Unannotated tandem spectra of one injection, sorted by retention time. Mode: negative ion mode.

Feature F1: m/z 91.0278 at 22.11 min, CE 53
| mass/charge | I(rel) |
| ----- | ----- |
| 54.933 | 91 |
| 62.604 | 100 |
| 72.233 | 90 |
| 73.271 | 89 |
| 74.914 | 100 |
| 75.309 | 93 |
| 78.550 | 89 |

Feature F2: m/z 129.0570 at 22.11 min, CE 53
| mass/charge | I(rel) |
| ----- | ----- |
| 84.944 | 100 |
| 91.996 | 8 |

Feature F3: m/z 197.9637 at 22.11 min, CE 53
| mass/charge | I(rel) |
| ----- | ----- |
| 59.943 | 5 |
| 61.988 | 100 |
| 66.934 | 4 |
| 68.996 | 21 |
| 116.098 | 5 |

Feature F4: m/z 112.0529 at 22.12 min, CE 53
| mass/charge | I(rel) |
| ----- | ----- |
| 57.990 | 19 |
| 68.996 | 24 |
| 91.965 | 20 |
| 91.991 | 23 |
| 112.053 | 100 |

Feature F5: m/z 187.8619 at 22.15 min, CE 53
| mass/charge | I(rel) |
| ----- | ----- |
| 61.988 | 100 |
| 141.869 | 68 |
| 159.880 | 47 |
| 187.862 | 6 |

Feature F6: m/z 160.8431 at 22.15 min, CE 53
| mass/charge | I(rel) |
| ----- | ----- |
| 58.069 | 3 |
| 59.946 | 2 |
| 61.989 | 3 |
| 88.922 | 2 |
| 91.993 | 4 |
| 160.843 | 100 |

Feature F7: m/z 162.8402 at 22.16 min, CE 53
| mass/charge | I(rel) |
| ----- | ----- |
| 61.988 | 19 |
| 71.089 | 3 |
| 91.993 | 6 |
| 92.956 | 3 |
| 111.979 | 4 |
| 138.924 | 4 |
| 162.840 | 100 |

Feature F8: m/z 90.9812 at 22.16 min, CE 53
| mass/charge | I(rel) |
| ----- | ----- |
| 51.309 | 82 |
| 54.466 | 91 |
| 55.357 | 97 |
| 62.945 | 100 |
| 66.749 | 92 |

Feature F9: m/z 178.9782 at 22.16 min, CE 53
| mass/charge | I(rel) |
| ----- | ----- |
| 55.641 | 15 |
| 61.180 | 15 |
| 61.977 | 21 |
| 65.873 | 15 |
| 74.195 | 16 |
| 84.991 | 100 |
| 91.991 | 43 |

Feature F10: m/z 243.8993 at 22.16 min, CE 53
| mass/charge | I(rel) |
| ----- | ----- |
| 61.988 | 100 |
| 68.926 | 11 |
| 103.922 | 15 |
| 104.894 | 12 |
| 123.040 | 13 |
| 210.096 | 14 |

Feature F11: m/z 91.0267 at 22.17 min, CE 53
| mass/charge | I(rel) |
| ----- | ----- |
| 54.184 | 90 |
| 68.064 | 93 |
| 73.444 | 85 |
| 77.740 | 100 |

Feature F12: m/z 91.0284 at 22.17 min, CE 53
| mass/charge | I(rel) |
| ----- | ----- |
| 67.049 | 74 |
| 75.781 | 76 |
| 76.203 | 100 |
| 85.048 | 83 |

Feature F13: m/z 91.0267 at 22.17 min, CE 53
| mass/charge | I(rel) |
| ----- | ----- |
| 52.934 | 88 |
| 58.048 | 73 |
| 59.896 | 93 |
| 64.995 | 75 |
| 66.038 | 75 |
| 68.911 | 74 |
| 76.937 | 80 |
| 82.928 | 82 |
| 86.001 | 100 |
| 88.057 | 77 |

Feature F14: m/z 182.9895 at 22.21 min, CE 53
| mass/charge | I(rel) |
| ----- | ----- |
| 68.996 | 100 |
| 112.987 | 27 |

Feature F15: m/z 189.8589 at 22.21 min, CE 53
| mass/charge | I(rel) |
| ----- | ----- |
| 61.988 | 100 |
| 143.866 | 61 |
| 161.877 | 45 |
| 189.859 | 8 |

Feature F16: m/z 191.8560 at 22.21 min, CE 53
| mass/charge | I(rel) |
| ----- | ----- |
| 52.952 | 4 |
| 61.988 | 100 |
| 73.922 | 6 |
| 87.926 | 5 |
| 91.989 | 8 |
| 95.003 | 6 |
| 145.863 | 54 |
| 163.874 | 30 |
| 191.858 | 7 |

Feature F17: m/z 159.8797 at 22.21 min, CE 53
| mass/charge | I(rel) |
| ----- | ----- |
| 61.988 | 100 |
| 141.869 | 55 |
| 157.106 | 8 |
| 159.881 | 41 |

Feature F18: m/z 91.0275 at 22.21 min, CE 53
| mass/charge | I(rel) |
| ----- | ----- |
| 50.328 | 87 |
| 55.334 | 82 |
| 72.495 | 100 |

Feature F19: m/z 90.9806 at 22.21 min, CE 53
| mass/charge | I(rel) |
| ----- | ----- |
| 54.550 | 92 |
| 57.565 | 81 |
| 59.516 | 82 |
| 68.248 | 85 |
| 68.480 | 100 |
| 75.993 | 91 |
| 77.292 | 94 |
| 84.501 | 89 |

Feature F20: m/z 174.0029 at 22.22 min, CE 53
| mass/charge | I(rel) |
| ----- | ----- |
| 61.988 | 100 |
| 91.989 | 11 |
| 91.994 | 8 |
| 114.125 | 7 |

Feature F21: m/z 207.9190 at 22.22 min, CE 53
| mass/charge | I(rel) |
| ----- | ----- |
| 53.636 | 11 |
| 61.122 | 10 |
| 61.988 | 100 |
| 65.803 | 10 |
| 82.679 | 10 |
| 82.992 | 13 |
| 91.992 | 24 |
| 144.399 | 11 |
| 158.573 | 12 |
| 169.290 | 11 |

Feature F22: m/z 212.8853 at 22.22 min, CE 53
| mass/charge | I(rel) |
| ----- | ----- |
| 61.988 | 78 |
| 91.993 | 21 |
| 120.900 | 100 |
| 148.045 | 19 |
| 184.920 | 16 |

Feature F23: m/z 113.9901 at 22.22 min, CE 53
| mass/charge | I(rel) |
| ----- | ----- |
| 66.918 | 39 |
| 68.996 | 100 |
| 69.999 | 96 |
| 91.993 | 43 |

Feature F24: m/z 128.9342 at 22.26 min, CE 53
| mass/charge | I(rel) |
| ----- | ----- |
| 84.944 | 100 |
| 89.096 | 10 |
| 91.024 | 11 |
| 101.025 | 9 |

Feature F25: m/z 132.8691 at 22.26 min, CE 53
| mass/charge | I(rel) |
| ----- | ----- |
| 68.996 | 44 |
| 71.014 | 10 |
| 103.913 | 8 |
| 115.005 | 14 |
| 132.869 | 100 |

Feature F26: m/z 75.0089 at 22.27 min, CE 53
| mass/charge | I(rel) |
| ----- | ----- |
| 53.319 | 5 |
| 69.011 | 6 |
| 72.993 | 8 |
| 75.009 | 100 |

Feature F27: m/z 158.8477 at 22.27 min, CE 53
| mass/charge | I(rel) |
| ----- | ----- |
| 62.949 | 31 |
| 68.996 | 42 |
| 107.079 | 39 |
| 122.839 | 32 |
| 158.849 | 100 |

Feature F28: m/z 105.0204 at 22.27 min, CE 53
| mass/charge | I(rel) |
| ----- | ----- |
| 59.014 | 100 |
| 61.497 | 9 |
| 91.991 | 23 |

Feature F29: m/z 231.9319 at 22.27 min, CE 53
| mass/charge | I(rel) |
| ----- | ----- |
| 61.988 | 100 |
| 70.444 | 14 |
| 77.687 | 14 |
| 79.121 | 15 |
| 91.990 | 23 |
| 99.927 | 20 |
| 105.817 | 16 |
| 114.672 | 16 |
| 152.219 | 16 |
| 196.402 | 17 |

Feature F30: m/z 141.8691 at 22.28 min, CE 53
| mass/charge | I(rel) |
| ----- | ----- |
| 50.422 | 89 |
| 60.824 | 100 |

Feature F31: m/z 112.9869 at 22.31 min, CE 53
| mass/charge | I(rel) |
| ----- | ----- |
| 68.996 | 100 |
| 112.987 | 4 |

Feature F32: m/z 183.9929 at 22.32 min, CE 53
| mass/charge | I(rel) |
| ----- | ----- |
| 56.915 | 7 |
| 57.976 | 14 |
| 68.996 | 100 |
| 69.996 | 13 |
| 69.999 | 66 |
| 91.990 | 10 |
| 92.910 | 12 |
| 113.991 | 20 |

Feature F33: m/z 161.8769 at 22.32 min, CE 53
| mass/charge | I(rel) |
| ----- | ----- |
| 83.005 | 19 |
| 132.891 | 19 |
| 143.866 | 100 |
| 161.877 | 43 |

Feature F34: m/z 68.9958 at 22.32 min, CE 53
| mass/charge | I(rel) |
| ----- | ----- |
| 58.167 | 100 |
| 58.171 | 92 |

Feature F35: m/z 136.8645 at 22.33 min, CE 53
| mass/charge | I(rel) |
| ----- | ----- |
| 74.894 | 21 |
| 87.917 | 22 |
| 91.990 | 19 |
| 92.921 | 27 |
| 136.864 | 100 |

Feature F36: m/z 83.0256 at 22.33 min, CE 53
| mass/charge | I(rel) |
| ----- | ----- |
| 55.742 | 12 |
| 63.154 | 13 |
| 73.976 | 12 |
| 81.381 | 12 |
| 83.026 | 100 |

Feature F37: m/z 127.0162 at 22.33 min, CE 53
| mass/charge | I(rel) |
| ----- | ----- |
| 53.598 | 4 |
| 82.947 | 100 |

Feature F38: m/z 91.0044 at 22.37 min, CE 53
| mass/charge | I(rel) |
| ----- | ----- |
| 51.703 | 85 |
| 52.859 | 80 |
| 59.623 | 100 |
| 63.508 | 83 |
| 87.735 | 92 |

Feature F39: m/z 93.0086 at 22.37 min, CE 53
| mass/charge | I(rel) |
| ----- | ----- |
| 50.955 | 68 |
| 65.015 | 100 |
| 66.974 | 84 |

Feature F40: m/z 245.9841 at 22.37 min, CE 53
| mass/charge | I(rel) |
| ----- | ----- |
| 61.988 | 100 |

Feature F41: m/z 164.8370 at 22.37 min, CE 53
| mass/charge | I(rel) |
| ----- | ----- |
| 72.023 | 10 |
| 78.959 | 33 |
| 80.018 | 9 |
| 91.990 | 12 |
| 97.000 | 10 |
| 123.944 | 10 |
| 164.837 | 100 |

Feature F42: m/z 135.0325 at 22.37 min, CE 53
| mass/charge | I(rel) |
| ----- | ----- |
| 65.015 | 42 |
| 66.010 | 12 |
| 89.025 | 18 |
| 92.026 | 100 |
| 135.032 | 65 |

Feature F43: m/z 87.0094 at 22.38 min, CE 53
| mass/charge | I(rel) |
| ----- | ----- |
| 50.292 | 35 |
| 51.494 | 35 |
| 58.393 | 40 |
| 65.029 | 34 |
| 65.673 | 35 |
| 79.599 | 36 |
| 84.297 | 40 |
| 87.009 | 100 |

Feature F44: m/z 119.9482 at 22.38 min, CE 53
| mass/charge | I(rel) |
| ----- | ----- |
| 50.543 | 3 |
| 60.234 | 4 |
| 61.988 | 100 |
| 73.460 | 4 |
| 91.991 | 7 |
| 93.068 | 4 |

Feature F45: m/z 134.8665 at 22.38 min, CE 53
| mass/charge | I(rel) |
| ----- | ----- |
| 65.014 | 45 |
| 66.010 | 18 |
| 89.025 | 11 |
| 91.992 | 6 |
| 92.026 | 100 |
| 106.030 | 5 |
| 134.867 | 63 |

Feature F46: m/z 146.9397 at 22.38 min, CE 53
| mass/charge | I(rel) |
| ----- | ----- |
| 61.988 | 100 |

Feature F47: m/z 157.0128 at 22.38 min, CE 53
| mass/charge | I(rel) |
| ----- | ----- |
| 66.418 | 38 |
| 72.766 | 36 |
| 77.687 | 39 |
| 89.025 | 100 |
| 99.313 | 41 |

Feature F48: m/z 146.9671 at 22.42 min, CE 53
| mass/charge | I(rel) |
| ----- | ----- |
| 61.988 | 100 |

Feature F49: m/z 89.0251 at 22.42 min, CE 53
| mass/charge | I(rel) |
| ----- | ----- |
| 59.014 | 2 |
| 75.885 | 2 |
| 87.009 | 3 |
| 89.025 | 100 |

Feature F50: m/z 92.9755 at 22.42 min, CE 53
| mass/charge | I(rel) |
| ----- | ----- |
| 57.276 | 80 |
| 67.277 | 100 |
| 89.486 | 95 |

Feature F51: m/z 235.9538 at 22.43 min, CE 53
| mass/charge | I(rel) |
| ----- | ----- |
| 57.958 | 3 |
| 61.988 | 100 |
| 91.990 | 6 |
| 144.180 | 4 |
| 233.851 | 4 |

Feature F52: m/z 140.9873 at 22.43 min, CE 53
| mass/charge | I(rel) |
| ----- | ----- |
| 53.738 | 78 |
| 80.897 | 100 |
| 80.911 | 97 |

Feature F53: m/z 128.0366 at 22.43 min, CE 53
| mass/charge | I(rel) |
| ----- | ----- |
| 52.977 | 32 |
| 68.047 | 47 |
| 91.991 | 56 |
| 97.962 | 43 |
| 125.954 | 40 |
| 128.037 | 100 |

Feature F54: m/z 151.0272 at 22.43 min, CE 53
| mass/charge | I(rel) |
| ----- | ----- |
| 54.842 | 21 |
| 63.733 | 23 |
| 83.515 | 22 |
| 91.992 | 35 |
| 108.022 | 82 |
| 151.027 | 100 |

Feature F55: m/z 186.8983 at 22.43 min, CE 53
| mass/charge | I(rel) |
| ----- | ----- |
| 55.538 | 6 |
| 61.988 | 100 |
| 68.642 | 8 |
| 78.960 | 6 |
| 90.180 | 6 |
| 122.896 | 34 |

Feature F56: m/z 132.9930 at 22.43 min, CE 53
| mass/charge | I(rel) |
| ----- | ----- |
| 68.996 | 100 |
| 112.987 | 22 |
| 115.005 | 23 |

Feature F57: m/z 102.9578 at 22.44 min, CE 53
| mass/charge | I(rel) |
| ----- | ----- |
| 53.619 | 67 |
| 59.014 | 100 |
| 61.988 | 69 |
| 71.495 | 60 |

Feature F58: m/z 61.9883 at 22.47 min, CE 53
| mass/charge | I(rel) |
| ----- | ----- |
| 61.988 | 100 |

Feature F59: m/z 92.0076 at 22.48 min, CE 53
| mass/charge | I(rel) |
| ----- | ----- |
| 52.907 | 100 |
| 57.044 | 96 |

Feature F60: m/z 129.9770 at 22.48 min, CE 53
| mass/charge | I(rel) |
| ----- | ----- |
| 50.665 | 2 |
| 59.232 | 2 |
| 61.988 | 100 |

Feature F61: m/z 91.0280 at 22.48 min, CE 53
| mass/charge | I(rel) |
| ----- | ----- |
| 52.682 | 85 |
| 53.301 | 80 |
| 60.199 | 75 |
| 64.942 | 80 |
| 77.203 | 100 |

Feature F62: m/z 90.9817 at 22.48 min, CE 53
| mass/charge | I(rel) |
| ----- | ----- |
| 70.434 | 81 |
| 74.409 | 85 |
| 80.841 | 100 |
| 81.501 | 89 |
| 81.732 | 87 |
| 84.792 | 87 |

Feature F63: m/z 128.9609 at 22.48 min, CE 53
| mass/charge | I(rel) |
| ----- | ----- |
| 82.457 | 8 |
| 84.944 | 100 |
| 103.284 | 9 |
| 123.789 | 10 |

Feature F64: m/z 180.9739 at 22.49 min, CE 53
| mass/charge | I(rel) |
| ----- | ----- |
| 52.935 | 29 |
| 53.495 | 26 |
| 53.884 | 28 |
| 60.830 | 28 |
| 61.988 | 44 |
| 86.781 | 32 |
| 92.921 | 100 |
| 121.321 | 37 |
| 128.476 | 32 |
| 160.381 | 34 |

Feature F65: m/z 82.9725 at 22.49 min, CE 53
| mass/charge | I(rel) |
| ----- | ----- |
| 58.437 | 97 |
| 65.784 | 97 |
| 73.389 | 100 |
| 76.947 | 99 |

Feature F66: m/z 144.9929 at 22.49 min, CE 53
| mass/charge | I(rel) |
| ----- | ----- |
| 61.989 | 74 |
| 80.996 | 100 |
| 91.993 | 83 |
| 95.888 | 69 |

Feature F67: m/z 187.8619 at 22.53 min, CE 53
| mass/charge | I(rel) |
| ----- | ----- |
| 61.988 | 100 |
| 141.869 | 63 |
| 159.880 | 42 |
| 187.862 | 6 |

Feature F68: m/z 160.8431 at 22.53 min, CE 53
| mass/charge | I(rel) |
| ----- | ----- |
| 53.167 | 2 |
| 80.541 | 2 |
| 81.858 | 2 |
| 90.022 | 2 |
| 91.993 | 3 |
| 119.554 | 2 |
| 160.843 | 100 |

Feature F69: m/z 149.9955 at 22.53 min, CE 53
| mass/charge | I(rel) |
| ----- | ----- |
| 64.909 | 89 |
| 67.590 | 86 |
| 72.384 | 93 |
| 146.369 | 94 |
| 149.997 | 100 |

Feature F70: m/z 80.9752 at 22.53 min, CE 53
| mass/charge | I(rel) |
| ----- | ----- |
| 61.918 | 72 |
| 71.126 | 100 |

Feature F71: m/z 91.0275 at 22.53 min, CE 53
| mass/charge | I(rel) |
| ----- | ----- |
| 57.812 | 87 |
| 60.304 | 100 |
| 72.539 | 82 |
| 74.906 | 80 |

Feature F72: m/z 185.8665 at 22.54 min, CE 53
| mass/charge | I(rel) |
| ----- | ----- |
| 57.976 | 9 |
| 61.988 | 100 |
| 135.000 | 8 |
| 139.874 | 42 |
| 157.885 | 32 |

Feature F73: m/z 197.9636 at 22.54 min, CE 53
| mass/charge | I(rel) |
| ----- | ----- |
| 61.988 | 100 |
| 65.983 | 5 |
| 68.996 | 19 |
| 91.989 | 6 |

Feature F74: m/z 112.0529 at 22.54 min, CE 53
| mass/charge | I(rel) |
| ----- | ----- |
| 53.357 | 19 |
| 53.411 | 19 |
| 53.570 | 20 |
| 54.068 | 20 |
| 68.996 | 54 |
| 83.454 | 22 |
| 112.053 | 100 |

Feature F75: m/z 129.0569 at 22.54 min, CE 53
| mass/charge | I(rel) |
| ----- | ----- |
| 50.220 | 10 |
| 77.437 | 9 |
| 83.798 | 13 |
| 84.944 | 100 |
| 88.665 | 11 |
| 91.763 | 10 |
| 91.991 | 15 |
| 120.820 | 13 |

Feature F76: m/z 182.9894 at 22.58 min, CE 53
| mass/charge | I(rel) |
| ----- | ----- |
| 68.996 | 100 |
| 112.987 | 26 |

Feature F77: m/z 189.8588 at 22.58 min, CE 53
| mass/charge | I(rel) |
| ----- | ----- |
| 61.988 | 100 |
| 143.867 | 60 |
| 161.877 | 41 |
| 189.860 | 6 |

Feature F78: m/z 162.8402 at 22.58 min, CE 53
| mass/charge | I(rel) |
| ----- | ----- |
| 61.988 | 17 |
| 87.928 | 3 |
| 89.018 | 3 |
| 91.991 | 7 |
| 162.840 | 100 |

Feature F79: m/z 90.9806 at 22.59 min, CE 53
| mass/charge | I(rel) |
| ----- | ----- |
| 76.375 | 91 |
| 78.953 | 86 |
| 82.396 | 100 |

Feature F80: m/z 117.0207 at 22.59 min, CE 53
| mass/charge | I(rel) |
| ----- | ----- |
| 73.030 | 100 |
| 91.989 | 29 |
| 91.994 | 21 |
| 99.927 | 36 |

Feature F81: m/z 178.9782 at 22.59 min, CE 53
| mass/charge | I(rel) |
| ----- | ----- |
| 68.861 | 16 |
| 84.991 | 100 |

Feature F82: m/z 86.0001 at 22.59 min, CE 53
| mass/charge | I(rel) |
| ----- | ----- |
| 57.530 | 30 |
| 86.000 | 100 |

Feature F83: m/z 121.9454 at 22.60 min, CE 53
| mass/charge | I(rel) |
| ----- | ----- |
| 61.988 | 100 |
| 66.035 | 12 |
| 94.031 | 40 |

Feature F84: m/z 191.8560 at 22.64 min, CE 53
| mass/charge | I(rel) |
| ----- | ----- |
| 53.031 | 4 |
| 60.080 | 5 |
| 61.988 | 100 |
| 70.898 | 4 |
| 91.990 | 6 |
| 94.962 | 5 |
| 145.864 | 34 |
| 163.874 | 28 |
| 165.929 | 5 |

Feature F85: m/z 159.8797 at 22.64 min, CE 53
| mass/charge | I(rel) |
| ----- | ----- |
| 61.988 | 100 |
| 77.083 | 7 |
| 141.870 | 50 |
| 159.880 | 39 |

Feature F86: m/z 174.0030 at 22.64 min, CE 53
| mass/charge | I(rel) |
| ----- | ----- |
| 61.988 | 100 |
| 70.969 | 7 |
| 72.947 | 7 |
| 91.992 | 18 |
| 115.138 | 8 |

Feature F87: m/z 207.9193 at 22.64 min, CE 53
| mass/charge | I(rel) |
| ----- | ----- |
| 53.302 | 10 |
| 55.767 | 9 |
| 61.988 | 100 |
| 68.112 | 11 |
| 79.167 | 11 |
| 113.994 | 14 |
| 143.556 | 13 |
| 158.457 | 12 |

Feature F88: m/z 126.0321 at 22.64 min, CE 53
| mass/charge | I(rel) |
| ----- | ----- |
| 55.537 | 75 |
| 64.685 | 76 |
| 91.445 | 100 |
| 126.033 | 92 |

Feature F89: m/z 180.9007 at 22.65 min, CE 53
| mass/charge | I(rel) |
| ----- | ----- |
| 57.058 | 18 |
| 91.992 | 39 |
| 92.026 | 29 |
| 92.921 | 100 |
| 106.963 | 28 |

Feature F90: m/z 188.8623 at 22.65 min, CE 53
| mass/charge | I(rel) |
| ----- | ----- |
| 61.988 | 100 |
| 85.930 | 13 |
| 100.053 | 12 |
| 100.955 | 14 |
| 124.893 | 25 |
| 142.870 | 24 |
| 153.929 | 13 |
| 160.882 | 16 |

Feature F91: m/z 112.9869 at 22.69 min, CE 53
| mass/charge | I(rel) |
| ----- | ----- |
| 68.996 | 100 |
| 112.987 | 4 |

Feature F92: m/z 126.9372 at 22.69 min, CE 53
| mass/charge | I(rel) |
| ----- | ----- |
| 64.086 | 5 |
| 67.060 | 6 |
| 73.898 | 6 |
| 81.088 | 6 |
| 82.947 | 100 |
| 100.085 | 6 |

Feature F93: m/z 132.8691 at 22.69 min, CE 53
| mass/charge | I(rel) |
| ----- | ----- |
| 63.888 | 7 |
| 68.996 | 45 |
| 71.014 | 10 |
| 81.889 | 7 |
| 112.987 | 7 |
| 132.869 | 100 |

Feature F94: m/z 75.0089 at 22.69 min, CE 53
| mass/charge | I(rel) |
| ----- | ----- |
| 54.687 | 7 |
| 72.994 | 9 |
| 75.009 | 100 |

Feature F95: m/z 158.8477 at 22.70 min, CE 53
| mass/charge | I(rel) |
| ----- | ----- |
| 62.024 | 40 |
| 127.939 | 49 |
| 130.985 | 54 |
| 158.848 | 100 |

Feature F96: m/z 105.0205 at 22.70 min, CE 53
| mass/charge | I(rel) |
| ----- | ----- |
| 59.014 | 100 |
| 71.495 | 8 |
| 76.831 | 11 |

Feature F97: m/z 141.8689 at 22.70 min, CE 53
| mass/charge | I(rel) |
| ----- | ----- |
| 58.200 | 71 |
| 69.039 | 86 |
| 83.723 | 91 |
| 91.992 | 100 |

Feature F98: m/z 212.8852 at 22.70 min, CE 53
| mass/charge | I(rel) |
| ----- | ----- |
| 61.988 | 80 |
| 67.075 | 13 |
| 77.098 | 14 |
| 91.989 | 14 |
| 91.994 | 25 |
| 120.900 | 100 |

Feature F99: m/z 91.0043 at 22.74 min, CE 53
| mass/charge | I(rel) |
| ----- | ----- |
| 51.252 | 60 |
| 58.369 | 73 |
| 65.423 | 79 |
| 72.950 | 100 |
| 77.644 | 90 |

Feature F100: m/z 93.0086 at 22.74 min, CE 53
| mass/charge | I(rel) |
| ----- | ----- |
| 53.809 | 83 |
| 57.435 | 76 |
| 77.246 | 93 |
| 82.663 | 74 |
| 83.413 | 73 |
| 83.539 | 84 |
| 93.010 | 100 |

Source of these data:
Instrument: Thermo Q Exactive Orbitrap
Run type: pooled QC
Sample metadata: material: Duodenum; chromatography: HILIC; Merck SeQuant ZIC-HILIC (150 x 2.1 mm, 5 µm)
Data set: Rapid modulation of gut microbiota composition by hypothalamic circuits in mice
